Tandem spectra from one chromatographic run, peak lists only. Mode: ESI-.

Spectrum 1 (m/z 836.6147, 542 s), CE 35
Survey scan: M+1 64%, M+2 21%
<peaks>
124.8797 = 54
149.8817 = 59
155.0335 = 53
190.8676 = 85
191.0163 = 65
296.8042 = 82
330.2056 = 74
357.6784 = 79
615.7394 = 76
771.6221 = 100
</peaks>

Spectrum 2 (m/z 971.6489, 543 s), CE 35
<peaks>
143.8907 = 83
158.9771 = 94
183.0117 = 75
288.2185 = 88
498.4021 = 100
</peaks>

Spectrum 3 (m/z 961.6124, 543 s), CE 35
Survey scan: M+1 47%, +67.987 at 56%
<peaks>
100.8988 = 4
118.9656 = 9
120.1350 = 4
146.9601 = 56
154.1411 = 6
174.9549 = 100
209.9873 = 6
356.2123 = 8
492.0085 = 8
773.6452 = 8
</peaks>

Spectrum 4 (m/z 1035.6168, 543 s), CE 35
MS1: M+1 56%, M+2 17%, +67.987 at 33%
<peaks>
112.9848 = 100
162.0826 = 9
210.1712 = 13
248.9586 = 38
391.2221 = 10
410.4737 = 12
560.9764 = 11
661.2469 = 13
771.6415 = 15
844.5488 = 13
</peaks>

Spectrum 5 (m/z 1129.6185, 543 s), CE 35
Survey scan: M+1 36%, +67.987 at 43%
<peaks>
112.9849 = 100
180.9715 = 91
211.8435 = 66
218.1898 = 70
258.1248 = 73
274.0181 = 82
556.2126 = 78
626.6417 = 93
971.2880 = 77
</peaks>

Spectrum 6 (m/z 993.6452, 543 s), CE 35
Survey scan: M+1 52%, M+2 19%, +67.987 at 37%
<peaks>
112.9848 = 100
152.0143 = 9
180.9717 = 13
293.3217 = 9
677.6656 = 9
718.1899 = 10
763.7907 = 11
797.6511 = 74
915.9470 = 12
961.2371 = 10
</peaks>

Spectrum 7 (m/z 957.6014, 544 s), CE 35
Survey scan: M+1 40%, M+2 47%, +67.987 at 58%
<peaks>
102.9561 = 37
127.8611 = 15
242.1292 = 16
255.7390 = 15
260.2911 = 16
352.2824 = 16
481.8228 = 26
771.6340 = 100
779.5417 = 21
911.6454 = 55
</peaks>

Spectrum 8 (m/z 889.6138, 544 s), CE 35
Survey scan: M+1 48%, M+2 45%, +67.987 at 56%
<peaks>
102.9561 = 94
114.8398 = 12
120.9691 = 11
144.0611 = 11
158.8557 = 12
236.1884 = 13
346.3018 = 14
582.4186 = 15
702.4116 = 18
771.6352 = 100
</peaks>

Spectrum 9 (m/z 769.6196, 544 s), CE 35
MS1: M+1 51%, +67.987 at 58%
<peaks>
140.0107 = 21
242.0434 = 3
319.2703 = 2
340.3178 = 3
360.1428 = 3
479.3885 = 3
585.6276 = 3
687.4791 = 3
705.4968 = 9
769.6192 = 100
</peaks>

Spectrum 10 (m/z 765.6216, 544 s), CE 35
<peaks>
420.9765 = 4
603.3087 = 4
608.6019 = 4
627.5176 = 27
628.5203 = 34
629.5199 = 100
703.5370 = 12
719.3739 = 12
719.5699 = 96
</peaks>

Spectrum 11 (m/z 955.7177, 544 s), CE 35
<peaks>
185.0095 = 7
240.1703 = 7
346.7375 = 7
414.0832 = 7
416.1679 = 7
488.7279 = 7
746.4315 = 7
777.5386 = 43
819.5801 = 21
909.6453 = 100
</peaks>

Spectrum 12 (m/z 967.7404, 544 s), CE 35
<peaks>
112.9848 = 100
149.1048 = 6
168.0420 = 9
180.9717 = 29
437.7368 = 5
771.6346 = 79
771.7031 = 6
820.1327 = 5
884.6757 = 6
</peaks>

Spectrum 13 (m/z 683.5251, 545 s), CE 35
<peaks>
505.3178 = 100
637.4145 = 43
</peaks>

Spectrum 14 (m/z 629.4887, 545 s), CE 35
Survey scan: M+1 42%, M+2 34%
<peaks>
89.9758 = 86
248.8020 = 82
254.0262 = 87
333.0224 = 99
551.6898 = 100
</peaks>

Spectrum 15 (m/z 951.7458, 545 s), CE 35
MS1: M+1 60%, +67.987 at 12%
<peaks>
96.9593 = 57
104.9132 = 49
106.9056 = 49
184.1886 = 63
530.6013 = 78
551.1164 = 100
</peaks>

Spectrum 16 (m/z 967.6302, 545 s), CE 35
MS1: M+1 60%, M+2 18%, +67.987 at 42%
<peaks>
112.9849 = 100
180.9721 = 28
302.9976 = 11
457.6799 = 11
588.3865 = 12
602.1897 = 11
687.1115 = 11
705.6609 = 11
714.3752 = 11
771.6362 = 74
</peaks>

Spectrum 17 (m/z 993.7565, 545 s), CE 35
<peaks>
112.9848 = 99
168.0421 = 8
180.9719 = 23
225.1565 = 6
406.0972 = 7
616.0436 = 8
630.1228 = 7
797.6511 = 100
844.4811 = 7
947.7147 = 11
</peaks>

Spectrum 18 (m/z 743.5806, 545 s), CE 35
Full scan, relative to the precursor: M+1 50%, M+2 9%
<peaks>
140.0109 = 100
153.0811 = 15
166.8696 = 16
187.0218 = 19
252.8274 = 21
320.8686 = 18
436.1143 = 22
565.2864 = 21
648.6541 = 20
697.3822 = 76
</peaks>

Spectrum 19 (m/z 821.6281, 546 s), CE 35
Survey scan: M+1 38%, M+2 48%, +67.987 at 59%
<peaks>
168.0419 = 16
771.6348 = 100
</peaks>

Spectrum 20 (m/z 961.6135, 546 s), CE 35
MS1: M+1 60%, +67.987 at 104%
<peaks>
146.9603 = 56
171.9117 = 22
174.9548 = 100
287.7533 = 22
347.2216 = 22
447.4918 = 29
485.8309 = 22
502.7438 = 24
906.9062 = 23
912.2087 = 24
</peaks>

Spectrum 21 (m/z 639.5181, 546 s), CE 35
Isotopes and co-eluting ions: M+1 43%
<peaks>
97.8861 = 72
104.9529 = 84
124.9495 = 77
194.9546 = 80
278.0455 = 82
283.2227 = 73
284.0859 = 78
288.1593 = 85
596.5311 = 82
631.6655 = 100
</peaks>

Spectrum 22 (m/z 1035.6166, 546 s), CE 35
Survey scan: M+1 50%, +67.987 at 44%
<peaks>
104.9437 = 40
104.9805 = 26
110.1119 = 26
112.9849 = 100
145.1445 = 41
180.9726 = 40
248.9581 = 58
461.7267 = 45
</peaks>

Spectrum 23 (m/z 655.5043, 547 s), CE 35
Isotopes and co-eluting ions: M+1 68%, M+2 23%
<peaks>
136.8302 = 89
160.1582 = 87
331.0652 = 92
495.3502 = 100
550.3505 = 90
646.6193 = 100
</peaks>

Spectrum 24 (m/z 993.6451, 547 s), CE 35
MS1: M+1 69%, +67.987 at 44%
<peaks>
112.9848 = 100
168.0424 = 9
180.9718 = 20
281.2467 = 15
307.6811 = 9
455.3855 = 8
587.3381 = 9
777.6534 = 10
797.6505 = 72
947.7189 = 29
</peaks>

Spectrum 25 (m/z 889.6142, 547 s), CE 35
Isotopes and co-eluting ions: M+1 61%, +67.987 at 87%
<peaks>
102.9560 = 85
104.9587 = 61
154.1519 = 57
183.8043 = 63
256.8806 = 63
550.1438 = 71
584.0276 = 61
602.9436 = 79
632.3479 = 71
771.6389 = 100
</peaks>

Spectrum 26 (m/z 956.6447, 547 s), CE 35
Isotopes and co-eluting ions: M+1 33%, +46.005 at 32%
<peaks>
102.9559 = 27
109.8629 = 26
130.0343 = 32
175.9882 = 34
328.7734 = 31
509.3786 = 39
520.3570 = 35
778.5385 = 43
779.5291 = 45
911.6491 = 100
</peaks>

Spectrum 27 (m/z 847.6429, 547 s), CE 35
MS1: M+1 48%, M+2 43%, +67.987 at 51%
<peaks>
168.0419 = 13
669.5646 = 6
797.6501 = 100
</peaks>

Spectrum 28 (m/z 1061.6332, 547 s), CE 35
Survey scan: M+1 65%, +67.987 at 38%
<peaks>
112.9848 = 100
208.0907 = 19
248.9590 = 32
261.7245 = 16
336.6649 = 17
359.1179 = 20
379.4072 = 18
602.5143 = 20
673.0798 = 22
814.3497 = 20
</peaks>

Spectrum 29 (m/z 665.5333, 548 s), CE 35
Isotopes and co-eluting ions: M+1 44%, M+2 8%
<peaks>
117.8748 = 80
215.2539 = 93
240.2588 = 100
436.4001 = 96
526.9075 = 82
</peaks>

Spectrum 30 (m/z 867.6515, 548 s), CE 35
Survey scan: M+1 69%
<peaks>
104.8902 = 7
104.8999 = 8
165.9601 = 10
244.9347 = 10
247.2011 = 12
466.4397 = 13
559.2083 = 13
621.0658 = 14
821.5824 = 100
</peaks>

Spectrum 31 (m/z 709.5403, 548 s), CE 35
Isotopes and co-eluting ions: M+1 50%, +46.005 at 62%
<peaks>
112.9855 = 100
179.1989 = 43
203.9196 = 41
219.8762 = 43
278.7738 = 43
281.2472 = 81
296.7708 = 48
</peaks>

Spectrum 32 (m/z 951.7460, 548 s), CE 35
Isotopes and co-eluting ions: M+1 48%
<peaks>
128.8641 = 64
142.8692 = 65
143.9774 = 69
149.0354 = 66
302.7256 = 85
409.7236 = 92
436.7815 = 100
446.7806 = 91
489.3646 = 98
573.5464 = 88
</peaks>

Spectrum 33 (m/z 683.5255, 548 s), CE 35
<peaks>
505.3175 = 100
637.4140 = 51
</peaks>

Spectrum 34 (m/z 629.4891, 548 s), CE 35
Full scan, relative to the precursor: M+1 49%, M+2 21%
<peaks>
92.9527 = 79
246.1661 = 91
266.0140 = 85
288.9342 = 100
335.2108 = 82
</peaks>

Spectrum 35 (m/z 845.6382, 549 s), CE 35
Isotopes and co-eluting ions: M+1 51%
<peaks>
258.9590 = 63
276.8978 = 64
391.7416 = 75
414.9773 = 82
592.4487 = 84
656.6118 = 75
680.2222 = 79
693.1238 = 74
785.6536 = 100
824.3735 = 83
</peaks>

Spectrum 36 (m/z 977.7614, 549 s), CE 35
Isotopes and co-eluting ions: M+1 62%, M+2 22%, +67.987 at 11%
<peaks>
104.9371 = 63
128.0293 = 84
150.1052 = 94
156.1931 = 91
168.0040 = 96
213.9303 = 86
401.9412 = 100
503.9999 = 100
</peaks>

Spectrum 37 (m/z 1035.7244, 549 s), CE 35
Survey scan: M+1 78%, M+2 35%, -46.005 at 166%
<peaks>
392.0313 = 83
431.7993 = 76
472.7212 = 84
487.9565 = 97
519.7088 = 88
523.9095 = 90
637.6466 = 84
644.3104 = 85
818.7717 = 81
834.4803 = 100
</peaks>

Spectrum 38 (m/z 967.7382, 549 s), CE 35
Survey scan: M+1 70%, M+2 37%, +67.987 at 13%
<peaks>
112.9850 = 76
152.1348 = 77
188.9074 = 79
274.1892 = 83
281.2462 = 78
331.8703 = 77
345.9696 = 82
368.9475 = 71
560.8666 = 100
603.0048 = 80
</peaks>

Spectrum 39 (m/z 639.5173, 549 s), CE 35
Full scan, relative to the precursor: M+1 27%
<peaks>
89.8717 = 83
104.9655 = 100
177.1773 = 67
244.2297 = 73
249.1621 = 83
425.2277 = 84
593.5708 = 75
</peaks>

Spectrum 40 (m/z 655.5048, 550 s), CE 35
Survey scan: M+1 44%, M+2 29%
<peaks>
93.2295 = 9
93.7443 = 10
130.6281 = 10
164.6048 = 9
173.4029 = 100
173.4118 = 27
214.4443 = 9
219.5542 = 10
335.9408 = 10
505.4435 = 10
</peaks>

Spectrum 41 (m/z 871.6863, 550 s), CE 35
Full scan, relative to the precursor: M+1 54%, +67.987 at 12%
<peaks>
168.0418 = 11
811.6656 = 100
</peaks>

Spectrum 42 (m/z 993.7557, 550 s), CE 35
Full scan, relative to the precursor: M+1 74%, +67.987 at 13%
<peaks>
98.0176 = 12
112.9849 = 100
180.9721 = 24
281.2466 = 46
300.9567 = 27
303.6783 = 21
373.0403 = 24
797.6501 = 80
847.7423 = 26
947.7164 = 57
</peaks>

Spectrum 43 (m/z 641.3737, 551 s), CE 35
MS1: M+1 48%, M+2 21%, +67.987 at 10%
<peaks>
144.8483 = 11
215.0068 = 11
348.0577 = 14
363.7356 = 12
383.0310 = 11
463.2722 = 40
464.2730 = 100
505.3193 = 14
506.3212 = 85
596.3701 = 100
</peaks>

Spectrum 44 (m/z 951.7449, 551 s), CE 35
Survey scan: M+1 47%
<peaks>
98.0946 = 50
104.9022 = 49
104.9275 = 52
130.1744 = 66
139.9013 = 74
165.8087 = 81
372.3565 = 85
525.0602 = 99
534.3882 = 100
</peaks>

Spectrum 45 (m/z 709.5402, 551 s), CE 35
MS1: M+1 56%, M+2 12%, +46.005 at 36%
<peaks>
102.1216 = 29
112.9856 = 100
159.1903 = 27
166.8625 = 29
260.8354 = 31
281.2482 = 61
348.2134 = 29
380.7741 = 36
662.6217 = 34
692.0557 = 32
</peaks>

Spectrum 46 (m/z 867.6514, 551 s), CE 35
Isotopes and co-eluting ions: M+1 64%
<peaks>
104.9090 = 8
151.9684 = 11
170.0139 = 12
228.9580 = 13
333.7357 = 14
337.8228 = 16
491.7082 = 15
609.1747 = 14
821.5831 = 100
</peaks>

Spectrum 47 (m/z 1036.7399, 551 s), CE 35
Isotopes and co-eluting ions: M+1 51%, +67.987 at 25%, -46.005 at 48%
<peaks>
187.1624 = 14
218.1041 = 13
283.8373 = 13
301.2827 = 13
388.6941 = 16
439.4286 = 13
534.7269 = 13
707.3503 = 14
810.6848 = 17
990.7401 = 100
</peaks>

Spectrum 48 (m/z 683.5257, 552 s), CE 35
<peaks>
505.3181 = 100
637.4146 = 38
</peaks>

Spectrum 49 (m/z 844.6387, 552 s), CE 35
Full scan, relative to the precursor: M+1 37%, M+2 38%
<peaks>
168.0418 = 11
785.6500 = 100
</peaks>

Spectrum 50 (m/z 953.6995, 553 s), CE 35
<peaks>
104.9340 = 50
182.8811 = 79
235.7501 = 82
277.8646 = 100
381.1511 = 83
767.4760 = 88
</peaks>

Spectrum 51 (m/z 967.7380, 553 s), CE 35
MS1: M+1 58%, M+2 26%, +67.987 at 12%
<peaks>
97.8901 = 49
101.0817 = 43
104.9785 = 67
112.9850 = 86
313.3568 = 81
396.3706 = 86
711.5113 = 100
</peaks>

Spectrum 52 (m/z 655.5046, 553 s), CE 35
<peaks>
104.9426 = 96
144.1541 = 83
245.7881 = 96
261.9910 = 87
269.2031 = 93
359.9814 = 95
424.2083 = 89
480.2965 = 100
557.5046 = 91
</peaks>

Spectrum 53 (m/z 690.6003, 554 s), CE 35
<peaks>
104.9186 = 34
195.8716 = 27
252.1797 = 33
321.2218 = 29
404.3514 = 33
444.4205 = 28
644.3853 = 37
644.5950 = 100
</peaks>

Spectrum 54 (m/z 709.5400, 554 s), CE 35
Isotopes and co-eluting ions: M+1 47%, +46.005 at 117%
<peaks>
104.9557 = 41
112.9856 = 100
182.0715 = 32
215.0029 = 35
298.7325 = 32
419.4474 = 36
</peaks>

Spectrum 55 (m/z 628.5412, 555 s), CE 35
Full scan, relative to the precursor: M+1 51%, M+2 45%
<peaks>
78.0399 = 54
169.0361 = 51
178.9054 = 59
266.0446 = 60
513.6696 = 68
515.3037 = 63
577.7080 = 65
628.5446 = 100
</peaks>

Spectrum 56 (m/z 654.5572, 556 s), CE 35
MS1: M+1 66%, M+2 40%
<peaks>
85.1120 = 23
96.9396 = 22
173.0459 = 23
269.7549 = 24
307.0582 = 26
474.9173 = 24
654.5584 = 100
</peaks>

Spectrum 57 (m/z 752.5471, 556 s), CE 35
<peaks>
100.9329 = 71
112.9847 = 16
115.9199 = 48
158.9743 = 100
288.9946 = 7
406.9804 = 8
438.9291 = 7
570.3608 = 8
595.7820 = 8
706.4974 = 29
</peaks>

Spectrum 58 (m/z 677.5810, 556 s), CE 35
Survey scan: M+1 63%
<peaks>
84.0084 = 100
131.9203 = 39
245.9583 = 39
279.1915 = 42
296.1391 = 40
325.7223 = 38
372.4434 = 43
591.8113 = 39
592.5662 = 81
</peaks>

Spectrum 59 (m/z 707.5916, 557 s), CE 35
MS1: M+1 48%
<peaks>
109.1278 = 9
112.9857 = 100
254.9541 = 9
271.9444 = 9
272.1322 = 8
405.3906 = 10
676.3702 = 9
</peaks>

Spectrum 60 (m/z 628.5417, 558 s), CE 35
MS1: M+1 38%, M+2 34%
<peaks>
88.1136 = 23
95.9351 = 21
229.7516 = 19
238.8240 = 20
288.9348 = 19
396.0697 = 19
572.2819 = 20
585.2046 = 21
614.2508 = 18
628.5411 = 100
</peaks>

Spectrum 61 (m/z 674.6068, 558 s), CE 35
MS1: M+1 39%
<peaks>
80.9162 = 100
94.8785 = 43
115.0702 = 41
148.9897 = 46
353.3461 = 42
354.6538 = 46
365.1221 = 43
504.1771 = 44
549.2823 = 58
590.0137 = 42
</peaks>

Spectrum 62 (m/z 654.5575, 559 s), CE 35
<peaks>
105.0236 = 39
532.6151 = 46
642.4033 = 45
654.5547 = 100
</peaks>

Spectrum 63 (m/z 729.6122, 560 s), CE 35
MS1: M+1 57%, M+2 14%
<peaks>
84.0091 = 95
110.0350 = 27
124.8749 = 28
199.0087 = 26
229.7429 = 27
319.8466 = 26
388.3589 = 34
466.8485 = 32
571.6334 = 25
644.6000 = 100
</peaks>

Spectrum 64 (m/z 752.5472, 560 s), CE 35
<peaks>
100.9328 = 76
112.9849 = 13
115.9199 = 46
148.9235 = 11
158.9744 = 100
181.0174 = 11
191.0063 = 10
219.7483 = 11
245.1025 = 12
706.4950 = 23
</peaks>

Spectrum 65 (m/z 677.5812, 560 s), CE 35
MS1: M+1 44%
<peaks>
122.0579 = 94
210.0650 = 100
281.8421 = 100
283.1346 = 88
301.9497 = 87
393.6691 = 90
647.4587 = 85
</peaks>

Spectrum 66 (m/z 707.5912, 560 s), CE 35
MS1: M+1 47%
<peaks>
90.8000 = 9
94.1476 = 9
112.9857 = 61
115.7063 = 10
141.3511 = 9
141.8119 = 12
173.4025 = 100
173.4116 = 33
430.8797 = 10
701.7183 = 11
</peaks>

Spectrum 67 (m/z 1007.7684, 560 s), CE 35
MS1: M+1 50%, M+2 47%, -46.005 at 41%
<peaks>
147.1033 = 72
207.1552 = 82
291.1919 = 89
313.7547 = 95
375.9938 = 86
414.3568 = 89
631.8929 = 74
943.5911 = 100
</peaks>

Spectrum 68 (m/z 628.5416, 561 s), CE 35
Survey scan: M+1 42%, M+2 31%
<peaks>
158.9442 = 35
161.0006 = 35
163.1684 = 37
276.9210 = 39
324.3201 = 46
331.9298 = 38
477.4160 = 36
517.0320 = 40
628.5434 = 100
</peaks>

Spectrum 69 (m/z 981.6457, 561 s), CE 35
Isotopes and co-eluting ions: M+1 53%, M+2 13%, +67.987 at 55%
<peaks>
112.9848 = 100
180.9719 = 26
213.8377 = 9
231.1972 = 10
425.7164 = 11
659.1386 = 12
663.8547 = 13
734.4820 = 11
785.6496 = 65
935.6667 = 21
</peaks>

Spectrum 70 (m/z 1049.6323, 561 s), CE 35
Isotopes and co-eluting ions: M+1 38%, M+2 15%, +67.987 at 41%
<peaks>
112.9847 = 100
123.0296 = 18
134.0952 = 19
135.1671 = 18
248.9591 = 38
335.8537 = 22
734.2707 = 25
945.0808 = 33
984.3215 = 25
1022.8741 = 30
</peaks>

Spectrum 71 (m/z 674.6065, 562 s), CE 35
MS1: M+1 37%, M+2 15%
<peaks>
201.7892 = 86
203.1166 = 100
203.8441 = 90
395.0463 = 91
473.0537 = 93
515.9711 = 97
</peaks>

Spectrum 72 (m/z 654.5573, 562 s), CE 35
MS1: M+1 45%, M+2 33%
<peaks>
255.8381 = 14
282.3050 = 17
332.7963 = 16
634.3121 = 21
654.5574 = 100
</peaks>

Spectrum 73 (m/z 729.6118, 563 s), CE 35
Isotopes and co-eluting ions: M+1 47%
<peaks>
84.0090 = 100
105.0483 = 64
175.9216 = 55
442.6900 = 61
498.0618 = 60
508.5486 = 57
644.6006 = 76
686.2917 = 70
</peaks>

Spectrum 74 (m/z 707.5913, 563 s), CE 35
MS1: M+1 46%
<peaks>
90.0125 = 95
112.9448 = 84
132.9417 = 88
145.0289 = 93
196.8043 = 79
210.7527 = 85
214.1541 = 83
221.7451 = 86
323.7201 = 100
</peaks>

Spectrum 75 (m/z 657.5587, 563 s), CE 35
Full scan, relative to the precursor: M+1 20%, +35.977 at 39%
<peaks>
85.1033 = 73
86.0399 = 67
112.9849 = 100
113.0537 = 63
113.0587 = 67
205.0541 = 66
211.0626 = 86
363.7143 = 67
422.8695 = 72
529.1823 = 72
</peaks>

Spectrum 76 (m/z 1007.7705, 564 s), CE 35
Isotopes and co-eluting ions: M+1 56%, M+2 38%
<peaks>
100.9789 = 48
132.0798 = 50
157.8924 = 66
195.0291 = 72
253.7810 = 83
279.9469 = 67
637.3228 = 100
833.0479 = 79
894.9690 = 83
</peaks>

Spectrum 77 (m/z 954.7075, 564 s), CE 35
<peaks>
308.0673 = 6
344.9501 = 5
364.2055 = 5
612.5715 = 6
649.0266 = 5
776.5469 = 28
822.0823 = 6
908.6429 = 100
923.4448 = 5
</peaks>

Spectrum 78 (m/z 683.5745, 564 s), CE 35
<peaks>
505.3177 = 100
637.4140 = 36
</peaks>

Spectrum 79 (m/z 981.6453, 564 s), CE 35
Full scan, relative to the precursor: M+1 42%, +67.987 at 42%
<peaks>
99.9615 = 14
104.9047 = 17
109.0078 = 15
112.9848 = 100
158.0625 = 18
227.1487 = 22
506.4661 = 23
761.7772 = 23
785.6567 = 41
935.6708 = 51
</peaks>

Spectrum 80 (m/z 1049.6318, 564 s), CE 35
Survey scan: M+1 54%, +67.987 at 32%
<peaks>
105.0004 = 26
112.9848 = 100
121.0966 = 24
213.2734 = 34
286.2558 = 53
384.3335 = 42
424.6995 = 39
432.9131 = 38
472.5627 = 42
831.9357 = 43
</peaks>

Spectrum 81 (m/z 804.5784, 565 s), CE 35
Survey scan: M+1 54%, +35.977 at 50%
<peaks>
100.9328 = 79
109.9799 = 9
115.9198 = 42
158.9743 = 100
326.2122 = 16
366.3817 = 18
474.1559 = 14
</peaks>

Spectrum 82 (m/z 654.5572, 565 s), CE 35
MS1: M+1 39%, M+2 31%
<peaks>
105.0970 = 90
126.1604 = 76
144.9388 = 99
153.0171 = 82
241.9250 = 75
268.8533 = 87
300.7769 = 88
378.1871 = 92
619.5654 = 91
654.5600 = 100
</peaks>

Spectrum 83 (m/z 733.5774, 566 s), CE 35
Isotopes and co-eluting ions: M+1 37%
<peaks>
112.9849 = 27
133.8979 = 13
141.8223 = 13
179.8019 = 17
214.2533 = 17
457.2544 = 20
463.2859 = 19
627.5179 = 100
687.4340 = 79
687.5757 = 85
</peaks>

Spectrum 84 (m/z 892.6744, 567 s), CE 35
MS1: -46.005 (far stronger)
<peaks>
140.0651 = 68
184.8767 = 89
323.3555 = 73
474.8988 = 83
482.0582 = 90
499.0794 = 88
529.7626 = 78
539.2560 = 77
609.3495 = 100
689.8374 = 83
</peaks>

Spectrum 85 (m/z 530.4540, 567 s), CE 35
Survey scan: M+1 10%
<peaks>
77.9463 = 1
84.0084 = 3
111.0647 = 1
117.8440 = 1
260.1646 = 1
325.3886 = 1
471.8921 = 2
530.4543 = 100
</peaks>

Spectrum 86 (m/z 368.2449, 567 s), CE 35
<peaks>
136.9071 = 39
181.0356 = 33
224.0760 = 70
230.9452 = 35
296.0967 = 59
296.7080 = 42
324.0916 = 100
357.2896 = 45
</peaks>

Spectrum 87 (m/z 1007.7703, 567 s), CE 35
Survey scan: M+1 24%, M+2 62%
<peaks>
104.9776 = 72
124.0105 = 68
149.0402 = 67
173.0165 = 74
242.9513 = 96
379.6687 = 100
506.4006 = 86
659.9058 = 95
724.3491 = 82
735.3898 = 83
</peaks>

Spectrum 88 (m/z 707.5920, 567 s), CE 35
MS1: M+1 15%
<peaks>
188.7738 = 79
207.0733 = 89
451.6731 = 87
459.7641 = 100
516.0945 = 85
538.8928 = 92
</peaks>

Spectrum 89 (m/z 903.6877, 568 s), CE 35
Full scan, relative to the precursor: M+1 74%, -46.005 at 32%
<peaks>
121.9235 = 64
128.1728 = 61
144.9245 = 74
197.0421 = 97
287.3452 = 89
439.8672 = 100
501.8302 = 90
</peaks>

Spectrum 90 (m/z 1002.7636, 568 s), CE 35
<peaks>
140.4139 = 10
160.2219 = 10
171.5347 = 12
173.4011 = 100
173.4109 = 84
202.0511 = 12
232.4547 = 11
310.4349 = 11
867.6002 = 15
959.1694 = 14
</peaks>

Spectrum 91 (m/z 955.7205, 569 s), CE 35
<peaks>
143.8339 = 4
184.8779 = 5
405.0156 = 6
457.1022 = 6
571.0395 = 6
668.0740 = 8
777.5409 = 40
819.5820 = 19
909.6453 = 100
</peaks>

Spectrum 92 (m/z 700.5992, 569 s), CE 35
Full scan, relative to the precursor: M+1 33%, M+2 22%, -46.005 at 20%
<peaks>
105.9957 = 34
191.0404 = 31
192.1113 = 38
225.1762 = 27
229.2291 = 33
232.1346 = 26
522.3434 = 68
555.3664 = 34
654.4405 = 33
700.6044 = 100
</peaks>

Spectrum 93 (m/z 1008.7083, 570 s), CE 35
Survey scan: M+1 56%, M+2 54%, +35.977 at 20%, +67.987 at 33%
<peaks>
174.9810 = 11
267.8396 = 13
369.3689 = 14
387.6907 = 12
456.9934 = 16
554.3712 = 14
706.3060 = 17
958.9432 = 13
972.7324 = 56
1008.7046 = 100
</peaks>

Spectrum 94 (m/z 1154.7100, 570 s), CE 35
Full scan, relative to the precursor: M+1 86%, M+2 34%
<peaks>
112.9849 = 29
166.1326 = 28
180.1298 = 27
180.9727 = 28
609.9509 = 35
791.2111 = 32
900.5139 = 35
937.5099 = 31
967.2532 = 34
972.7319 = 100
</peaks>

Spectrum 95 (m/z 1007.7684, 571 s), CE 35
<peaks>
105.0089 = 59
127.9307 = 70
217.8093 = 75
300.6916 = 86
300.8827 = 87
303.8937 = 90
442.0508 = 82
632.6432 = 99
943.7879 = 100
</peaks>

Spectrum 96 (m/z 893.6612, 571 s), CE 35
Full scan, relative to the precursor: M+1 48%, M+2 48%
<peaks>
126.9285 = 81
209.2425 = 75
241.8807 = 96
244.7619 = 97
259.0263 = 83
299.7507 = 92
332.1481 = 91
408.1073 = 98
837.8825 = 100
889.5578 = 96
</peaks>

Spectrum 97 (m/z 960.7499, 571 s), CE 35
<peaks>
97.8713 = 28
126.1096 = 53
139.1742 = 43
388.7030 = 71
440.4103 = 67
707.7139 = 73
724.2308 = 72
960.7400 = 100
</peaks>

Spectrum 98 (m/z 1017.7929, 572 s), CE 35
<peaks>
252.9063 = 74
256.9263 = 72
304.6769 = 80
321.3788 = 77
459.7152 = 69
479.5119 = 79
604.7388 = 94
697.1100 = 100
788.2891 = 93
995.1010 = 92
</peaks>

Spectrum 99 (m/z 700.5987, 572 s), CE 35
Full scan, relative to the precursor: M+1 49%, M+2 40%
<peaks>
106.0872 = 12
155.9533 = 16
158.1280 = 12
233.1234 = 13
300.9995 = 16
522.3456 = 36
700.6031 = 100
</peaks>

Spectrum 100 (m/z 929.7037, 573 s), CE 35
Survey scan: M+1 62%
<peaks>
211.0633 = 78
212.0031 = 97
357.0290 = 83
388.7952 = 82
454.0584 = 93
478.8682 = 100
481.9108 = 88
581.3831 = 90
609.4907 = 87
650.5582 = 97
</peaks>

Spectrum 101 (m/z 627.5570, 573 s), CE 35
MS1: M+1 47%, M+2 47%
<peaks>
104.9068 = 100
106.9578 = 82
219.1923 = 77
254.9426 = 94
283.7682 = 77
329.2682 = 83
407.6693 = 74
549.2293 = 79
609.3867 = 89
617.2850 = 76
</peaks>

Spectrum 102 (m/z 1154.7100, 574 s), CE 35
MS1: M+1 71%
<peaks>
112.9849 = 83
131.0508 = 64
200.2163 = 82
227.8037 = 73
334.3130 = 84
344.1299 = 82
472.0989 = 97
592.7759 = 96
851.7628 = 98
1136.0942 = 100
</peaks>

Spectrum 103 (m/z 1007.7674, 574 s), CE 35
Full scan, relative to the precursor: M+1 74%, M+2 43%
<peaks>
125.9041 = 63
158.1157 = 75
171.0417 = 77
188.7779 = 71
426.9808 = 100
543.5084 = 99
</peaks>

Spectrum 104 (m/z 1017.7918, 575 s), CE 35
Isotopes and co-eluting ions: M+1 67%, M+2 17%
<peaks>
131.9893 = 57
160.8677 = 70
216.8698 = 81
235.1391 = 74
644.4472 = 97
717.7094 = 100
803.6241 = 78
897.3761 = 88
930.3528 = 94
1010.3115 = 89
</peaks>

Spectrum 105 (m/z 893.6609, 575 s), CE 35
<peaks>
94.9527 = 46
100.8948 = 58
114.9048 = 70
174.1844 = 81
199.8063 = 97
343.9750 = 100
369.9257 = 98
</peaks>

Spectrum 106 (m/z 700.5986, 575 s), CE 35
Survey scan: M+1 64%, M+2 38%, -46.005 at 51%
<peaks>
100.1067 = 44
124.1369 = 39
134.0945 = 44
166.0267 = 47
221.8494 = 42
247.1947 = 40
522.3436 = 82
551.5634 = 47
654.4407 = 100
700.6000 = 89
</peaks>

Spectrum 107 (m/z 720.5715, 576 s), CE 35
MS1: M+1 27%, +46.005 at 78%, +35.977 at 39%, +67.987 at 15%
<peaks>
112.9856 = 100
235.0255 = 16
259.8565 = 14
288.1959 = 26
306.2077 = 35
335.1617 = 15
336.6813 = 13
628.5242 = 27
640.1122 = 14
674.5591 = 90
</peaks>

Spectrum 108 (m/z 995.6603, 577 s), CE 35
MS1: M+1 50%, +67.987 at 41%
<peaks>
109.8497 = 8
112.9848 = 100
154.9388 = 9
161.9277 = 8
180.9722 = 21
410.7403 = 10
435.4937 = 9
441.0687 = 11
465.0976 = 12
799.6662 = 100
</peaks>

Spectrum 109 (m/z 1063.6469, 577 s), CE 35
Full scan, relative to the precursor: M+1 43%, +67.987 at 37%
<peaks>
112.9848 = 100
180.9720 = 17
196.1788 = 13
248.9591 = 33
349.2517 = 14
587.6046 = 14
737.0778 = 14
885.8053 = 17
916.4099 = 15
924.9991 = 15
</peaks>

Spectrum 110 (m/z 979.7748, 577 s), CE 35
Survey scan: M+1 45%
<peaks>
102.9757 = 8
139.0359 = 12
164.9259 = 12
333.8186 = 14
579.6266 = 13
611.2939 = 14
665.7167 = 16
933.6666 = 100
</peaks>

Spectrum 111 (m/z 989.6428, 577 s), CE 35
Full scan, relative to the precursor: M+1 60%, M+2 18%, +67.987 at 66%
<peaks>
99.9999 = 5
104.0756 = 5
146.9601 = 50
174.9549 = 100
184.0626 = 8
263.8633 = 8
319.7518 = 8
539.1140 = 9
838.5073 = 11
943.7823 = 31
</peaks>

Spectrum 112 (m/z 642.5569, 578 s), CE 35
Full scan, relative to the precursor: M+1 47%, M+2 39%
<peaks>
217.2205 = 14
227.1188 = 10
244.2112 = 12
463.2702 = 29
464.2743 = 75
471.0082 = 14
505.3189 = 18
506.3205 = 69
596.3706 = 100
642.5560 = 22
</peaks>

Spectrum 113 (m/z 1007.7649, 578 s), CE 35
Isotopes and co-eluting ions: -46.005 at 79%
<peaks>
102.9328 = 57
104.1226 = 36
133.9262 = 48
192.9278 = 96
687.0044 = 73
757.2703 = 70
827.5465 = 68
830.2230 = 82
943.7873 = 100
</peaks>

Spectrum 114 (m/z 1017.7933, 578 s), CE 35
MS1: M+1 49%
<peaks>
126.0956 = 65
150.1028 = 65
215.2201 = 84
331.8258 = 85
349.7455 = 100
839.4849 = 95
</peaks>

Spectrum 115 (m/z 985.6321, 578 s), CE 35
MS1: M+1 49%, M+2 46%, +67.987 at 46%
<peaks>
102.9561 = 34
108.0752 = 11
145.0018 = 15
162.1334 = 18
170.9430 = 19
285.2908 = 17
305.0109 = 22
737.5582 = 19
800.6707 = 100
836.5095 = 28
</peaks>

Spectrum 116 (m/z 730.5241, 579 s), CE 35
<peaks>
261.1322 = 17
375.2398 = 14
447.2790 = 9
462.2875 = 92
543.3864 = 7
552.3381 = 82
558.4122 = 100
594.3849 = 62
684.4351 = 90
730.5297 = 57
</peaks>

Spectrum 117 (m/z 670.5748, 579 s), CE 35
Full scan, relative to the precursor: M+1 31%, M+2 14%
<peaks>
81.9820 = 79
97.1313 = 87
104.9999 = 88
130.9941 = 96
157.1674 = 98
224.1907 = 89
282.9047 = 100
341.8779 = 98
</peaks>

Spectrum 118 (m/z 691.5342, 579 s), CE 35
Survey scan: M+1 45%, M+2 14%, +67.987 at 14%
<peaks>
628.5200 = 62
646.5308 = 100
646.6080 = 9
</peaks>

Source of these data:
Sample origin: Homo sapiens
Mass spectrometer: Obitrap ID-X Tribrid
Sample: time: 2-10 days (fresh, pre-placement); decomposition stage: Fresh; method: HILIC, negative ESI, metabolomics; material: tibial bone; clinical group: deceased body donor
Title: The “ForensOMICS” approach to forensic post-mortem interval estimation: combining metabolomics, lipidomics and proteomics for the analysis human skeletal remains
